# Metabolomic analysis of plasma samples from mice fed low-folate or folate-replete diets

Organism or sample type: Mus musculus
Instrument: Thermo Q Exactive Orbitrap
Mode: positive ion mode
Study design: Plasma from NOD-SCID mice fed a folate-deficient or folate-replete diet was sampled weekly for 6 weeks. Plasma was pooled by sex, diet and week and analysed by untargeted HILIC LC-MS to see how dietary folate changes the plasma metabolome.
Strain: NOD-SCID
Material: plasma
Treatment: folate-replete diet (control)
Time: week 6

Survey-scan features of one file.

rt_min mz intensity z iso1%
13.48 147.106 1.4e5 - -
13.48 130.080 1.2e5 - -
13.48 226.086 9.8e4 - -
13.50 358.200 2.2e5 - -
13.50 402.164 7.9e4 - -
13.50 185.069 7.4e4 - -
13.52 210.109 1.2e5 - -
13.52 331.165 1.1e5 - -
13.54 359.164 2.2e5 - -
13.54 147.067 8.8e4 - -
13.56 129.102 1.1e6 - -
13.56 130.081 1.7e5 - -
13.58 147.106 2.1e5 - -
13.58 147.160 1.3e5 - -
13.60 191.103 1.2e5 - -
13.62 112.076 1.0e5 - -
13.62 413.164 9.6e4 - -
13.62 102.091 9.0e4 - -
13.64 315.187 2.2e5 - -
13.64 337.169 1.4e5 - -
13.66 89.060 5.3e5 - -
13.66 147.107 2.6e5 - -
13.66 130.081 2.3e5 - -
13.66 130.090 2.1e5 - -
13.66 177.109 1.7e5 - -
13.66 136.100 1.3e5 - -
13.66 101.107 1.3e5 - -
13.66 147.162 7.3e4 - -
13.68 148.110 2.6e5 - -
13.68 147.108 2.2e5 - -
13.68 90.094 1.7e5 - -
13.68 130.082 1.7e5 - -
13.68 154.124 1.5e5 - -
13.68 131.083 1.2e5 - -
13.68 132.093 6.9e4 - -
13.72 207.051 1.4e5 - -
13.72 199.091 1.0e5 - -
13.72 192.080 9.6e4 - -
13.76 363.046 8.8e4 - -
13.82 918.192 1.7e5 - -
13.82 209.075 1.1e5 - -
13.88 853.556 2.3e5 - -
13.88 910.527 1.8e5 - -
13.88 231.069 1.1e5 - -
13.90 853.369 3.0e5 - -
13.90 803.348 1.9e5 - -
13.90 918.329 9.4e4 - -
13.90 803.644 7.6e4 - -
13.90 212.106 7.6e4 - -
13.90 212.087 7.0e4 - -
13.90 164.930 6.8e4 - -
13.92 974.994 1.6e5 - -
13.92 918.531 8.1e4 - -
13.94 910.260 3.2e5 - -
13.94 758.773 1.5e5 - -
13.94 803.585 1.4e5 - -
13.94 803.467 1.4e5 - -
13.94 909.993 8.8e4 - -
13.96 974.919 1.4e5 2 177
13.96 915.724 1.2e5 - -
13.96 910.061 1.1e5 - -
13.96 983.993 8.9e4 - -
13.98 910.327 4.1e5 - -
13.98 910.126 3.8e5 - -
13.98 975.279 3.0e5 - -
13.98 853.307 2.8e5 2 60
13.98 975.350 2.1e5 - -
13.98 915.591 1.9e5 - -
13.98 910.661 1.1e5 - -
14.00 910.394 3.1e5 - -
14.00 853.431 2.9e5 - -
14.00 915.525 1.5e5 - -
14.00 983.709 1.4e5 - -
14.02 853.493 3.6e5 - -
14.02 803.288 2.9e5 - -
14.02 853.743 1.4e5 - -
14.02 915.790 1.3e5 - -
14.02 853.179 1.1e5 - -
14.02 803.112 1.0e5 - -
14.05 975.208 3.7e5 - -
14.05 910.194 3.5e5 - -
14.05 910.461 3.2e5 - -
14.05 70.065 3.0e5 - -
14.05 175.107 1.8e5 - -
14.05 758.829 1.5e5 - -
14.05 872.498 8.2e4 - -
14.07 803.171 2.3e5 - -
14.07 803.644 1.6e5 - -
14.07 860.870 1.4e5 - -
14.07 981.132 1.3e5 - -
14.07 758.662 1.0e5 - -
14.07 253.096 9.2e4 - -
14.09 219.083 6.9e5 1 10
14.09 433.331 2.2e5 1 38
14.09 238.115 1.6e5 - -
14.09 803.525 1.3e5 - -
14.09 931.292 1.3e5 - -
14.11 130.097 9.3e5 - -
14.11 116.071 4.7e5 - -
14.11 386.206 4.6e5 1 17
14.11 975.064 2.7e5 - -
14.11 853.243 1.9e5 - -
14.11 918.262 1.4e5 - -
14.11 989.969 1.3e5 - -
14.11 858.428 1.2e5 - -
14.13 371.212 4.2e5 - -
14.13 179.090 2.8e5 - -
14.13 853.682 1.9e5 - -
14.13 393.194 1.4e5 - -
14.13 983.780 1.3e5 - -
14.13 317.059 6.8e4 - -
14.15 175.127 5.7e5 - -
14.15 975.137 3.3e5 - -
14.15 853.620 2.9e5 - -
14.15 910.594 1.6e5 - -
14.15 803.407 1.5e5 - -
14.15 975.566 1.5e5 - -
14.15 858.493 1.0e5 - -
14.15 803.053 1.0e5 - -
14.15 918.461 9.9e4 - -
14.15 187.131 7.2e4 - -
14.17 207.109 3.0e5 - -
14.17 175.109 2.8e5 - -
14.17 175.180 2.6e5 - -
14.17 184.130 2.1e5 - -
14.17 157.108 1.7e5 - -
14.17 167.104 1.7e5 - -
14.17 349.230 1.6e5 - -
14.17 381.220 1.5e5 - -
14.17 175.131 1.3e5 - -
14.17 180.074 1.1e5 - -
14.17 254.092 1.1e5 - -
14.17 415.176 7.7e4 - -
14.17 408.188 7.0e4 - -
14.19 213.075 1.6e5 - -
14.19 235.057 1.4e5 - -
14.19 219.109 1.3e5 - -
14.19 229.091 1.3e5 - -
14.21 184.124 6.9e5 - -
14.21 138.105 2.0e5 - -
14.21 175.060 1.9e5 - -
14.21 858.366 1.2e5 - -
14.21 396.215 1.1e5 - -
14.21 185.118 1.1e5 - -
14.21 241.065 8.3e4 - -
14.21 75.075 7.3e4 - -
14.21 808.580 7.3e4 - -
14.23 975.637 1.2e5 - -
14.23 237.081 8.3e4 - -
14.27 259.075 8.1e4 - -
14.31 175.182 8.6e4 - -
14.37 910.063 1.2e5 - -
14.37 845.047 7.8e4 - -
14.53 212.084 7.9e4 - -
14.59 189.135 5.9e5 - -
14.59 853.556 8.8e4 - -
14.73 853.742 7.7e4 - -
14.75 616.175 4.8e5 1 39
14.88 975.280 1.0e5 - -
14.96 673.229 3.0e5 - -
14.98 290.087 1.0e5 - -
15.02 138.055 1.9e5 - -
15.02 142.948 1.0e5 - -
15.02 674.231 9.6e4 - -
15.16 141.051 8.0e4 - -
15.26 215.016 7.5e4 - -
15.30 180.898 1.3e5 - -
15.30 318.938 9.5e4 - -
15.30 158.916 7.5e4 - -
15.35 853.431 9.4e4 - -
15.53 400.887 1.0e5 - -
15.59 212.081 7.8e4 - -
15.61 212.175 7.8e4 - -
15.65 82.014 7.2e4 - -
15.67 220.925 9.5e4 - -
15.77 284.870 2.9e5 - -
15.77 384.221 7.9e4 - -
15.79 257.933 7.4e5 - -
15.79 308.090 6.8e4 - -
15.81 262.888 4.9e5 - -
15.81 337.899 2.3e5 - -
15.81 306.852 1.0e5 - -
15.85 212.081 1.1e5 - -
15.87 342.854 9.3e4 - -
15.87 120.066 7.2e4 - -
16.00 212.177 1.2e5 - -
16.02 97.991 1.2e5 - -
16.02 391.960 1.1e5 - -
16.08 133.097 7.2e4 - -
16.12 142.086 7.3e4 - -
16.22 290.269 1.4e5 - -
16.24 322.910 9.2e4 - -
16.30 261.121 1.2e5 - -
16.30 274.932 1.1e5 - -
16.30 212.014 1.1e5 - -
16.30 212.081 9.7e4 - -
16.32 230.140 2.6e5 - -
16.32 194.118 2.2e5 - -
16.32 396.915 1.4e5 - -
16.34 168.069 2.7e5 - -
16.34 228.196 2.7e5 - -
16.36 165.088 1.4e5 - -
16.36 150.027 1.3e5 - -
16.36 212.175 9.1e4 - -
16.40 382.876 1.2e5 - -
16.40 123.964 8.3e4 - -
16.40 145.985 7.9e4 - -
16.44 199.169 7.1e4 - -
16.46 190.050 7.0e4 - -
16.48 257.149 1.2e5 - -
16.48 212.109 1.2e5 - -
16.50 197.017 7.0e4 - -
16.52 212.087 2.5e5 - -
16.52 378.900 6.9e4 - -
16.54 304.899 1.2e5 - -
16.58 146.980 6.7e5 - -
16.58 452.880 1.1e5 - -
16.58 311.944 1.0e5 - -
16.60 156.077 3.6e5 - -
16.60 215.094 1.3e5 - -
16.60 750.200 7.9e4 - -
16.63 104.071 3.7e5 - -
16.63 205.086 9.9e4 - -
16.63 217.107 8.2e4 - -
16.65 199.181 1.0e5 - -
16.71 172.116 1.2e5 - -
16.71 803.231 9.5e4 - -
16.71 110.071 6.8e4 - -
16.75 375.937 1.0e5 - -
16.77 276.195 3.2e5 - -
16.77 327.008 1.9e5 - -
16.77 212.012 1.1e5 - -
16.77 226.180 8.9e4 - -
16.79 208.154 1.0e5 - -
16.79 149.060 8.1e4 - -
16.87 212.084 2.5e5 - -
16.89 233.967 8.9e4 - -
16.91 198.001 9.1e4 - -
16.91 125.107 7.9e4 - -
16.93 233.915 1.3e5 - -
16.95 96.957 7.0e4 - -
16.99 212.087 2.3e5 - -
16.99 218.936 7.8e4 - -
17.01 139.018 8.8e4 - -
17.05 212.106 2.6e5 - -
17.05 352.921 8.4e4 - -
17.07 143.040 1.7e5 - -
17.07 168.138 1.7e5 - -
17.11 351.937 1.2e5 - -
17.11 173.137 7.4e4 - -
17.21 109.101 1.5e5 - -
17.21 278.903 1.0e5 - -
17.23 155.107 2.5e5 - -
17.23 173.117 9.0e4 - -
17.25 128.071 1.1e5 - -
17.25 277.199 7.8e4 - -
17.25 352.909 7.7e4 - -
17.27 113.071 8.7e4 - -
17.27 422.868 7.0e4 - -
17.31 154.044 9.0e4 - -
17.31 273.960 7.5e4 - -
17.34 162.076 1.0e5 - -
17.34 244.932 9.9e4 - -
17.34 203.053 7.1e4 - -
17.36 125.071 6.0e5 1 10
17.36 214.099 2.7e5 - -
17.36 152.047 2.6e5 - -
17.38 172.133 6.6e5 - -
17.38 194.085 2.6e5 - -
17.38 445.164 2.2e5 - -
17.38 235.913 1.3e5 - -
17.38 241.154 1.2e5 - -
17.38 297.960 8.9e4 - -
17.40 193.095 2.1e5 - -
17.40 213.094 1.8e5 - -
17.40 252.049 1.7e5 - -
17.42 438.841 9.0e4 - -
17.42 96.957 6.7e4 - -
17.44 251.054 1.3e5 - -
17.44 139.050 1.1e5 - -
17.46 239.139 4.1e5 - -
17.48 212.103 2.2e5 - -
17.50 374.903 2.0e5 - -
17.50 274.944 9.9e4 - -
17.52 212.014 1.2e5 - -
17.52 171.138 7.8e4 - -
17.54 202.922 1.8e5 - -
17.54 162.929 1.0e5 - -
17.56 74.060 1.2e5 - -
17.56 136.950 7.0e4 - -
17.58 186.944 2.0e5 - -
17.58 164.930 1.2e5 - -
17.58 170.117 7.7e4 - -
17.58 126.055 7.4e4 - -
17.60 186.912 9.8e4 - -
17.62 296.926 1.3e5 - -
17.62 266.914 9.4e4 - -
17.64 268.893 1.5e5 - -
17.64 290.884 1.5e5 - -
17.64 226.937 1.3e5 - -
17.64 202.934 1.0e5 - -
17.64 356.856 9.2e4 - -
17.64 308.886 8.1e4 - -
17.66 226.904 9.7e4 - -
17.66 374.857 8.3e4 - -
17.66 358.880 7.6e4 - -
17.70 405.199 3.1e5 - -
17.76 166.097 1.6e5 - -
17.78 194.115 3.4e5 - -
17.80 121.966 1.6e5 - -
17.80 189.113 1.3e5 - -
17.80 406.202 9.9e4 - -
17.80 316.188 9.8e4 - -
17.84 128.914 1.1e6 - -
17.84 256.059 3.6e5 - -
17.84 286.928 1.4e5 - -
17.86 89.060 7.1e5 - -
17.86 128.942 3.9e5 - -
17.86 152.128 2.2e5 - -
17.86 136.022 2.0e5 - -
17.88 101.060 7.7e5 - -
17.88 939.748 3.3e5 - -
17.88 84.963 3.1e5 - -
17.88 128.965 3.1e5 - -
17.88 908.746 2.3e5 - -
17.88 907.778 1.9e5 - -
17.88 721.776 1.3e5 - -
17.89 826.738 8.5e5 - -
17.89 594.802 7.2e5 - -
17.89 128.961 6.2e5 - -
17.89 749.800 5.3e5 - -
17.89 179.065 5.1e5 - -
17.89 685.827 5.1e5 - -
17.89 526.831 4.4e5 - -
17.89 520.340 4.4e5 - -
17.89 128.945 4.0e5 - -
17.89 959.756 3.2e5 - -
17.89 170.950 3.0e5 - -
17.89 292.920 2.9e5 - -
17.89 822.741 2.9e5 - -
17.89 677.812 2.7e5 1 60
17.89 519.822 2.6e5 - -
17.89 465.886 2.4e5 - -
17.89 274.792 2.2e5 - -
17.89 73.195 1.9e5 - -
17.91 634.819 1.0e6 - -
17.91 526.883 8.8e5 - -
17.91 711.755 8.2e5 - -
17.91 656.801 7.4e5 - -
17.91 884.792 6.9e5 - -
17.91 968.775 6.5e5 - -
17.91 572.805 6.0e5 - -
17.91 740.782 4.3e5 - -
17.91 811.800 4.0e5 - -
17.91 169.980 3.9e5 - -
17.91 360.878 3.8e5 - -
17.91 610.864 3.3e5 - -
17.91 84.963 3.0e5 - -
17.91 234.821 2.8e5 - -
17.91 236.073 2.8e5 - -
17.91 773.753 2.7e5 - -
17.91 837.719 2.5e5 - -
17.91 413.265 2.4e5 - -
17.91 504.849 2.1e5 - -
17.91 582.339 2.0e5 - -
17.91 488.869 1.7e5 - -
17.91 292.908 1.5e5 - -
17.91 186.957 1.5e5 - -
17.91 111.055 1.4e5 - -
17.91 86.060 1.3e5 - -
17.91 285.029 1.3e5 - -
17.91 173.154 1.3e5 - -
17.93 497.855 1.0e6 - -
17.93 625.786 8.9e5 - -
17.93 612.837 8.6e5 - -
17.93 928.757 8.5e5 - -
17.93 696.819 8.5e5 - -
17.93 466.856 7.8e5 - -
17.93 583.810 7.8e5 - -
17.93 393.864 6.9e5 - -
17.93 833.784 6.7e5 - -
17.93 990.757 6.1e5 - -
17.93 643.837 6.1e5 - -
17.93 528.856 5.9e5 - -
17.93 727.819 5.9e5 - -
17.93 864.783 5.6e5 - -
17.93 601.846 4.5e5 - -
17.93 771.782 4.3e5 - -
17.93 875.774 4.3e5 - -
17.93 886.764 4.2e5 - -
17.93 932.701 4.1e5 - -
17.93 447.347 3.9e5 - -
17.93 853.790 3.2e5 - -
17.93 976.665 3.1e5 - -
17.93 815.746 2.8e5 - -
17.93 572.822 2.7e5 - -
17.93 420.318 2.5e5 - -
17.93 689.773 2.5e5 - -
17.93 666.321 2.1e5 - -
17.93 606.293 2.0e5 - -
